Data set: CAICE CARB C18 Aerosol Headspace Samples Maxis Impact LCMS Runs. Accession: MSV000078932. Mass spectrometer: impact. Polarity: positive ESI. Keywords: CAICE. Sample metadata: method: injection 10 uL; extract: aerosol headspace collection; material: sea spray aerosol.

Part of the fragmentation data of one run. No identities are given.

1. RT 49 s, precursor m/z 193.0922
[
104.0483|133
131.0611|999
132.0644|105
145.0753|32
146.0833|22
173.1077|51
176.1092|27
191.1185|24
]

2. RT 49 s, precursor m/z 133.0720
[
91.0418|210
92.0478|838
94.0588|157
98.9739|423
100.0054|214
104.0456|189
106.0646|205
114.1131|181
116.0523|97
116.9280|214
117.0560|141
118.0547|999
119.0539|157
131.0581|189
131.1181|149
]

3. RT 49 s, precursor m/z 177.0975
[
75.9388|42
92.0494|55
98.9769|64
104.0475|120
105.0634|43
118.0514|58
119.0609|99
125.8438|42
130.0614|51
131.0600|401
132.0690|612
133.0713|174
142.9813|40
144.0683|66
145.0764|389
146.0806|114
154.0620|41
158.0826|56
159.0922|999
160.0949|140
175.0871|46
175.1231|368
]

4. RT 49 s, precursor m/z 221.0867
[
98.9758|32
111.9334|21
121.0450|22
130.0630|53
131.0603|49
132.0676|150
133.0756|62
133.9661|21
134.0769|33
136.9206|22
145.0770|41
156.0686|69
157.0768|999
158.0828|287
159.0924|126
174.1143|30
175.0869|228
185.0720|178
185.1006|28
186.0797|60
203.0827|297
204.0908|38
]

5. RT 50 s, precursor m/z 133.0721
[
71.0129|222
91.9949|138
92.0476|716
93.0355|184
93.0489|80
95.0779|165
97.0622|92
118.0504|639
119.0536|237
131.0611|999
]

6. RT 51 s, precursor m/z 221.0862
[
98.9767|95
131.0590|224
132.0685|755
132.1106|61
133.0765|245
144.0897|55
148.0621|60
156.0694|90
157.0773|999
158.0841|153
159.0932|196
163.0620|58
165.1295|60
173.1073|101
175.0876|813
177.0165|56
180.0776|60
181.0395|56
185.0734|124
185.1042|117
203.0839|267
203.1204|126
]

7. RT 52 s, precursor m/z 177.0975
[
82.9240|24
92.0549|24
93.0528|24
98.9748|44
104.0478|30
110.1439|22
119.0611|338
120.0632|39
121.0561|24
131.0606|284
132.0687|398
133.0727|71
134.0675|42
145.0767|138
146.0836|80
157.8293|25
159.0924|999
160.0354|22
160.0952|181
161.0738|66
164.9300|26
175.1236|253
]

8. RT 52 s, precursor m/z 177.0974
[
92.0489|33
119.0609|373
120.0625|28
131.0600|104
132.0683|197
143.0615|32
145.0756|36
146.0802|20
158.0840|29
159.0929|999
160.0963|95
175.1248|68
]

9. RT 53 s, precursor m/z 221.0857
[
98.9746|281
115.8661|127
119.0589|183
131.0592|210
132.0691|999
133.0758|223
143.0313|116
145.0740|116
147.0620|122
157.0761|677
158.0858|200
158.1092|122
159.0928|258
163.0144|185
164.0680|118
169.0754|189
175.0878|892
183.0249|120
185.1087|213
189.1081|122
203.1162|168
205.0632|120
]

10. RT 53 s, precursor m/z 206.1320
[
101.0203|64
103.9595|67
119.0165|69
119.0625|330
120.0626|121
131.0607|255
132.0680|66
137.0310|67
145.0758|999
146.0840|153
147.0543|106
157.0738|67
158.0701|89
159.0933|206
160.0832|80
162.1935|67
163.0221|87
165.0501|76
169.0729|122
175.0873|139
187.0853|112
191.0913|70
]

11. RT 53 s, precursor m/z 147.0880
[
104.0488|27
119.0609|123
131.0609|499
132.0688|999
133.0713|76
]

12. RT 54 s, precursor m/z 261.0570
[
98.9752|999
113.0154|102
131.0584|177
132.0694|138
139.9327|115
141.0310|100
145.0682|122
145.9811|102
158.9984|200
159.0901|155
160.8641|102
165.0219|100
171.0920|151
174.0840|113
182.0731|109
183.0792|100
183.1011|104
187.1342|117
189.1038|503
190.1067|141
198.1121|102
211.1214|109
]

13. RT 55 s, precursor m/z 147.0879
[
104.0489|31
119.0600|120
131.0608|482
132.0687|999
133.0715|80
]

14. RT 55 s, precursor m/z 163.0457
[
90.0313|146
91.0429|23
92.0560|22
109.0758|23
117.0447|722
118.0482|53
119.0101|43
119.0625|45
120.0233|23
121.1085|25
121.8757|23
126.8340|21
131.0606|36
132.0675|163
133.0694|35
135.0572|37
144.0104|21
145.0404|999
145.0773|53
146.0417|179
146.0646|28
161.1087|37
]

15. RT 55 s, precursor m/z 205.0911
[
83.9868|30
103.0423|30
104.0484|44
118.0693|44
119.0593|35
128.0463|59
131.0619|94
132.0690|102
133.0759|147
134.0830|45
144.0390|34
145.0049|42
145.0761|999
146.0802|56
149.0655|45
156.0729|36
157.0726|80
158.0762|38
159.0941|39
173.1083|583
174.1099|191
203.1213|92
]

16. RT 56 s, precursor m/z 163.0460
[
46.9170|22
90.0325|132
117.0442|693
118.0487|101
119.0594|37
131.0592|76
132.0680|117
133.0720|28
135.0554|42
145.0402|999
145.0731|24
146.0446|107
146.0784|42
146.0965|30
161.0608|23
161.1084|37
]

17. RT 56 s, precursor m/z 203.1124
[
119.0651|24
128.0498|22
131.0596|66
132.0660|108
133.0765|79
145.0758|180
146.0823|34
157.0760|56
158.0835|76
159.0912|46
173.1085|999
174.1103|130
]

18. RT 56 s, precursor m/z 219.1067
[
95.0799|75
98.9741|192
100.9722|74
112.9942|77
119.0603|999
131.0602|133
132.0699|77
133.0758|70
145.0381|68
145.0743|131
156.0665|69
157.0719|146
159.0956|122
169.0750|69
171.0935|139
173.1071|121
175.0868|121
185.0689|104
185.1069|90
187.0281|69
189.0979|68
203.1425|71
]

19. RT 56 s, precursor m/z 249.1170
[
90.9451|48
112.9900|68
115.0114|55
116.9237|48
119.0625|130
131.0595|101
133.0766|204
145.0767|176
156.0380|54
159.0923|999
160.0961|81
163.0483|53
166.0171|52
170.0876|53
172.1092|50
175.1903|50
177.1035|782
178.1055|263
181.0555|62
189.1029|145
214.0527|58
249.1192|80
]

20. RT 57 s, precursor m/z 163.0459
[
59.0746|32
90.0335|73
105.0369|34
106.0339|30
111.0138|44
115.9902|35
117.0119|29
117.0449|735
118.0509|91
120.0625|58
124.0212|32
127.9812|35
128.0168|31
131.0628|141
131.9846|33
132.0676|174
133.0733|71
135.0522|64
137.0565|27
145.0400|999
146.0412|63
146.0821|30
]

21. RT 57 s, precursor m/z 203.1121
[
98.9720|21
106.0661|26
119.0610|28
131.0599|71
132.0675|138
133.0765|113
134.0822|21
145.0761|99
146.0859|46
147.0837|27
156.0766|29
157.0770|23
158.0850|60
159.0938|39
171.0873|34
173.1087|999
174.1101|128
]

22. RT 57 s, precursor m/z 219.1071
[
98.9754|262
101.0053|87
116.9453|76
119.0612|999
120.0631|95
131.0652|110
132.0685|170
133.0731|169
145.0771|267
146.0793|120
156.0706|78
157.0770|324
158.0848|128
159.0927|216
172.0875|100
173.1067|114
174.0025|69
185.0704|160
201.1014|91
202.0670|69
203.1190|100
211.0636|62
]

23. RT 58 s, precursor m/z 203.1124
[
69.9644|23
117.0313|22
117.8697|25
129.0443|20
131.0617|72
132.0691|152
133.0769|123
135.0964|22
144.0606|20
145.0767|212
146.0828|71
147.0853|22
150.0919|21
154.9099|21
157.0796|39
158.0857|78
159.0940|103
161.9252|25
173.1087|999
174.1093|93
185.0726|32
187.1348|33
]

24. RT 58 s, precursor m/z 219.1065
[
98.9742|446
101.0042|190
103.0027|115
116.9830|155
118.0598|139
119.0605|384
120.0613|196
131.0618|225
132.0686|309
133.0758|172
145.0751|999
146.0793|318
157.0742|154
158.0881|132
159.0906|459
172.0898|391
173.1058|251
176.0284|119
185.0715|225
189.1026|435
201.1037|188
203.1198|155
]

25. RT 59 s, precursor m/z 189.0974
[
104.0484|59
119.0601|74
131.0610|999
132.0683|510
133.0721|35
145.0771|421
146.0828|97
156.0692|70
159.0919|27
169.0761|22
171.0922|75
]

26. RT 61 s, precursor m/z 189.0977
[
104.0492|61
119.0602|121
131.0610|999
132.0686|667
133.0710|42
145.0769|485
146.0834|89
156.0694|70
171.0921|79
173.1073|43
]

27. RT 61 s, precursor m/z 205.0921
[
119.0602|23
131.0605|169
132.0686|286
133.0742|36
145.0762|34
159.0929|999
160.0955|124
187.0878|587
188.0916|64
]

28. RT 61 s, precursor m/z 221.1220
[
98.9740|106
104.0513|117
119.0614|188
131.0601|396
132.0680|760
133.0752|180
144.0685|209
145.0765|631
156.0660|157
157.0786|152
158.0835|165
159.0522|119
161.0681|108
169.0775|194
170.0832|210
172.1004|368
173.1083|999
174.1128|120
175.0890|277
183.0921|134
185.1087|578
203.1198|604
]

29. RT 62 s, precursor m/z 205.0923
[
119.0598|23
131.0610|151
132.0688|252
133.0735|32
145.0765|32
159.0934|999
160.0963|96
187.0885|407
188.0904|39
]

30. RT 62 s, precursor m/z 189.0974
[
96.9986|22
104.0497|49
119.0596|109
131.0600|999
132.0683|519
133.0724|49
142.9518|21
145.0367|21
145.0764|390
146.0826|137
156.0677|94
159.0916|103
160.0953|32
169.0781|29
171.0909|77
173.1080|86
187.0882|45
]

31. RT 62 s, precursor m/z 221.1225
[
119.0598|219
131.0600|486
132.0687|761
133.0725|230
144.0681|315
145.0758|937
146.0811|233
156.0682|158
157.0783|327
159.0912|153
169.0779|328
170.0854|202
171.0934|302
172.1000|413
173.0726|152
173.1075|999
174.1130|148
175.0888|274
175.1228|181
183.0914|216
185.1080|749
203.1201|604
]

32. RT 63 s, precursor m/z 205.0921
[
119.0592|27
131.0609|169
132.0689|232
133.0730|44
145.0767|32
159.0931|999
160.0952|73
187.0880|304
188.0914|46
]

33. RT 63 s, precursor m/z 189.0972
[
104.0500|41
111.0446|36
117.0562|40
119.0603|999
120.0624|88
123.0115|54
131.0603|579
132.0687|299
133.0730|32
143.0698|33
145.0771|355
146.0605|34
146.0829|87
156.0690|54
157.0757|63
158.0818|45
159.0928|130
160.0942|38
171.0913|72
173.0713|42
173.1074|121
187.0990|53
]

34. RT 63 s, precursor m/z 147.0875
[
48.9591|30
58.9204|24
92.0491|45
98.8810|25
104.0517|80
105.0186|30
107.0850|24
109.1424|24
111.0429|27
115.0072|25
115.8383|30
118.0641|27
119.0600|156
120.9882|29
122.0778|36
123.0818|24
130.0592|31
131.0601|614
132.0685|999
133.0722|126
145.0700|32
145.0887|28
]

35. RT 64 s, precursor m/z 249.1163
[
110.0715|32
111.0446|45
119.0581|99
123.0140|37
132.0693|59
133.0775|50
136.0644|36
145.0757|76
158.0828|44
169.0756|225
170.0837|519
171.0917|66
177.1039|40
183.0938|56
185.1080|999
186.1134|213
198.0799|99
213.1046|394
229.0996|32
229.1348|59
231.1149|264
232.1183|40
]

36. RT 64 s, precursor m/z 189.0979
[
92.0478|25
104.0482|23
118.0526|49
119.0605|999
120.0636|84
131.0601|212
132.0680|110
133.0754|21
145.0769|89
156.0697|20
159.0931|35
171.0917|34
173.1069|25
]

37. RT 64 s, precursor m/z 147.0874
[
49.9212|26
50.9792|25
55.9975|26
93.8738|26
95.0993|28
96.9948|25
104.0488|59
106.9924|26
111.0441|63
119.0615|97
121.8955|29
123.0100|34
131.0598|592
132.0679|999
132.1001|29
132.1472|26
133.0716|31
134.8631|26
145.1103|25
]

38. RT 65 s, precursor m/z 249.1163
[
74.8905|165
119.0615|230
123.0135|271
132.0689|196
133.0763|207
136.0676|167
141.0256|180
145.0743|248
150.0310|153
159.0903|313
161.0488|207
169.0787|313
170.0869|507
171.0921|198
182.0819|183
183.0934|368
185.0130|153
185.1086|999
186.1170|183
187.1180|194
213.1046|564
231.1171|304
]

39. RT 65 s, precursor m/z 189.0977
[
92.0493|23
104.0476|40
118.0518|55
119.0608|999
120.0621|61
131.0607|219
132.0678|115
133.0750|119
145.0758|97
146.0823|26
159.0909|44
173.1083|27
]

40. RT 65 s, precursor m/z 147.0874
[
64.0483|23
92.0526|26
96.9937|21
105.0510|26
106.0585|22
108.0420|27
111.0459|63
113.9900|30
119.0597|109
120.0647|21
121.8428|28
123.8331|27
130.1136|31
131.0607|475
131.0829|56
132.0681|999
132.1131|22
133.0712|107
133.9225|21
134.0721|24
134.0882|22
145.0840|28
]

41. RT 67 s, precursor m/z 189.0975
[
92.0500|27
104.9412|29
116.0511|32
118.0508|85
119.0599|999
120.0632|126
131.0602|336
132.0677|237
132.9584|42
133.0764|274
134.0629|37
145.0768|155
146.0738|32
156.0682|31
157.0759|26
158.0831|35
159.0915|79
161.1083|71
169.0757|38
171.0914|106
173.1086|67
187.0880|36
]

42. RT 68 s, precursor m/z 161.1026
[
84.0214|118
91.0361|88
92.0541|115
98.9727|187
108.0767|129
111.0327|129
114.0855|90
115.0946|99
117.0485|99
119.0601|217
121.0845|92
128.9615|78
131.0601|438
132.0674|999
132.9713|76
133.0739|118
137.8772|83
143.0717|102
145.0369|203
145.0760|247
146.0815|325
153.0222|92
]

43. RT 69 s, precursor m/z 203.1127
[
131.0605|107
132.0680|143
133.0764|999
134.0783|107
145.0768|281
146.0808|38
159.0915|128
173.1088|35
174.1029|23
185.1070|37
187.0883|69
]

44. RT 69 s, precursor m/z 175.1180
[
68.9996|35
84.0232|32
92.0514|29
92.9991|29
98.9707|61
104.0467|34
106.0605|36
114.0728|37
117.0574|36
119.0612|112
129.0474|31
131.0608|198
132.0686|999
132.1220|31
133.0737|160
145.0756|155
146.0817|111
157.0781|33
158.0710|63
159.0907|71
160.0965|34
173.1064|45
]

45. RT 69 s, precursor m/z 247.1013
[
108.0812|94
119.0605|999
132.0648|113
132.0807|79
133.0720|113
135.0964|79
141.0221|117
144.0831|117
147.0911|97
158.0816|142
160.0650|220
161.0714|80
169.0175|110
170.0864|85
171.0121|79
172.1010|94
183.0977|79
184.0997|77
185.1079|196
187.0316|80
189.1035|141
205.0411|101
]

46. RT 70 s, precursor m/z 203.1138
[
92.0487|59
106.0643|22
118.0521|50
119.0604|117
131.0608|98
132.0692|90
133.0768|999
134.0802|83
145.0763|62
147.0920|34
159.0811|44
173.1094|26
174.1038|101
]

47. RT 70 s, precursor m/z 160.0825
[
92.0499|62
97.0652|54
98.9701|66
101.0163|57
104.0496|241
105.0003|71
105.0521|105
117.0462|54
118.0512|74
118.0749|59
118.9409|74
119.0609|999
120.0637|82
126.9685|82
131.0602|605
132.0702|291
133.0760|254
133.0999|61
134.0744|64
141.0217|121
146.0847|71
153.0223|55
]

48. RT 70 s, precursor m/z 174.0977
[
92.0490|58
105.0574|41
106.0628|54
109.0759|44
116.0494|59
118.0521|61
119.0590|73
119.8731|51
120.0626|41
129.0181|64
129.0593|46
131.0605|392
132.0682|999
133.0751|420
135.0826|42
143.0629|49
145.0757|334
146.0852|177
147.0899|149
148.0936|59
158.0728|298
159.0801|231
]

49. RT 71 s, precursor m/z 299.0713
[
119.0615|99
123.0091|175
123.0554|113
129.0565|99
145.0742|95
151.0079|132
153.0322|141
159.0346|275
165.0374|108
167.0437|95
167.1054|104
169.0182|999
169.0448|189
174.1011|132
178.0234|97
186.9929|95
187.0292|766
187.9950|101
193.9970|101
198.0115|155
205.0428|327
251.0220|95
]

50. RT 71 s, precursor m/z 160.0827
[
53.9452|35
56.9317|36
57.9172|48
61.9552|38
92.0461|192
93.0490|37
94.9948|44
98.9731|39
104.0486|333
105.0544|62
108.0606|40
115.0541|39
117.0465|36
118.0502|80
119.0598|999
120.0772|74
131.0608|685
132.0679|400
133.0739|152
145.0746|58
146.0846|45
158.0734|63
]

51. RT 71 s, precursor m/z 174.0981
[
92.0499|82
98.9722|43
104.0512|82
105.0545|66
117.0567|70
118.0512|106
119.0601|89
120.0596|42
120.0953|44
131.0606|650
132.0680|999
133.0403|63
133.0753|401
134.0791|96
145.0761|213
146.0807|47
147.0950|61
156.0680|41
157.0739|62
158.0726|508
159.0804|395
160.0846|67
]

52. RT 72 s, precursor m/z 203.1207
[
92.0484|51
106.0661|29
118.0528|55
119.0610|181
131.0609|86
132.0681|107
133.0769|999
134.0800|78
145.0776|41
147.0932|66
158.0725|31
159.0789|52
174.1040|136
203.1190|48
]

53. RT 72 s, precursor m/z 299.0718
[
106.0524|99
121.0780|111
123.0101|197
137.0473|99
143.0385|117
151.0044|95
154.9966|95
157.9968|119
160.1084|121
163.0152|131
167.0900|103
169.0178|999
171.0357|113
175.0332|127
183.1380|103
187.0288|725
188.0277|177
193.9139|121
198.0255|109
205.0006|103
205.0375|185
210.0769|111
]

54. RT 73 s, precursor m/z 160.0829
[
91.9549|34
92.0490|76
93.0554|29
104.0498|266
116.1573|46
117.0485|37
118.0547|48
119.0607|999
120.0364|28
120.0630|177
123.0102|33
125.0471|35
130.0395|34
131.0606|586
132.0681|355
133.0727|116
144.0915|31
145.0751|94
146.0785|50
153.9140|28
157.0706|28
158.0941|30
]

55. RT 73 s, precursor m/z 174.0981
[
88.0031|37
92.0469|109
98.9775|48
105.0597|40
116.0480|78
117.0551|59
118.0537|86
119.0625|96
131.0609|649
132.0683|999
133.0757|415
143.0580|41
145.0766|187
146.0770|63
147.0900|89
147.1154|39
157.0233|37
157.0731|37
158.0731|471
158.1054|65
159.0814|314
160.0814|45
]

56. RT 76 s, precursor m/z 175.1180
[
64.9987|48
98.9727|103
104.0629|40
115.0135|45
117.0140|42
118.8692|39
119.0595|182
120.9959|39
131.0131|40
131.0600|209
132.0685|999
133.0728|252
139.0080|95
142.9504|64
142.9979|41
143.0747|48
145.0769|209
157.0172|131
158.0729|154
159.0898|176
160.0999|90
173.1103|105
]

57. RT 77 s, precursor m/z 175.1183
[
52.0024|34
98.9750|76
105.0508|31
119.0608|158
120.0648|39
130.0668|33
131.0613|352
132.0679|999
133.0745|276
139.0058|76
145.0761|203
146.0829|86
147.0788|34
155.0357|36
157.0124|91
157.0781|49
158.0817|47
159.0513|42
159.0926|74
160.1029|66
172.0830|34
173.1030|161
]

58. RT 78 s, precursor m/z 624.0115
[
393.9710|21
455.9907|32
475.9957|27
477.9877|62
540.0042|101
558.0181|29
622.0294|999
]

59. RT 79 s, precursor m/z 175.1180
[
98.9739|225
104.0487|91
118.0589|45
119.0589|102
124.8406|44
129.8437|45
130.0454|42
131.0594|319
132.0691|999
133.0717|289
134.9091|42
139.0059|89
145.0758|165
146.0821|132
157.0166|102
157.0431|41
158.0772|77
159.0567|51
159.0907|146
160.0899|61
160.1118|41
173.1047|62
]

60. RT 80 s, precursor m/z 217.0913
[
92.0487|241
98.9745|655
116.9870|391
119.0605|615
131.0630|552
132.0684|836
132.9595|999
133.0762|944
139.0088|259
142.9535|331
149.9635|251
156.0672|391
157.0792|321
158.9991|221
159.0937|527
160.0991|658
169.0761|294
171.0918|387
172.0984|256
173.1093|339
173.9685|226
199.0911|309
]

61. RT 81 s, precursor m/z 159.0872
[
52.9042|86
69.0971|81
88.9122|86
92.0517|89
98.9743|128
104.0492|154
106.0749|86
115.0413|106
118.0528|86
119.0612|314
124.9773|82
128.0023|92
131.0615|999
132.0682|778
133.0791|106
133.1733|100
134.0813|94
137.0266|81
143.0603|105
145.1007|89
156.0672|89
157.0159|144
]

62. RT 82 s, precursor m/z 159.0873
[
78.8746|32
85.0912|33
92.0539|78
92.9703|39
98.0719|35
98.9777|76
104.0496|42
105.0573|33
108.9928|38
118.0578|79
119.0592|160
119.0840|41
120.0598|45
131.0614|465
132.0687|433
133.0730|71
145.0762|39
146.0832|32
152.0153|42
157.0208|36
157.0748|56
159.0913|999
]

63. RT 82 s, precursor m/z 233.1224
[
98.9736|138
108.8641|77
119.0603|628
131.0577|124
131.9490|120
132.0686|95
132.9577|145
142.9565|210
145.0741|95
146.0803|103
147.0923|100
157.0753|307
158.0809|172
160.0580|71
163.0887|71
170.0824|82
171.0949|472
187.0893|83
189.1037|999
190.1090|150
199.0879|200
217.0968|128
]
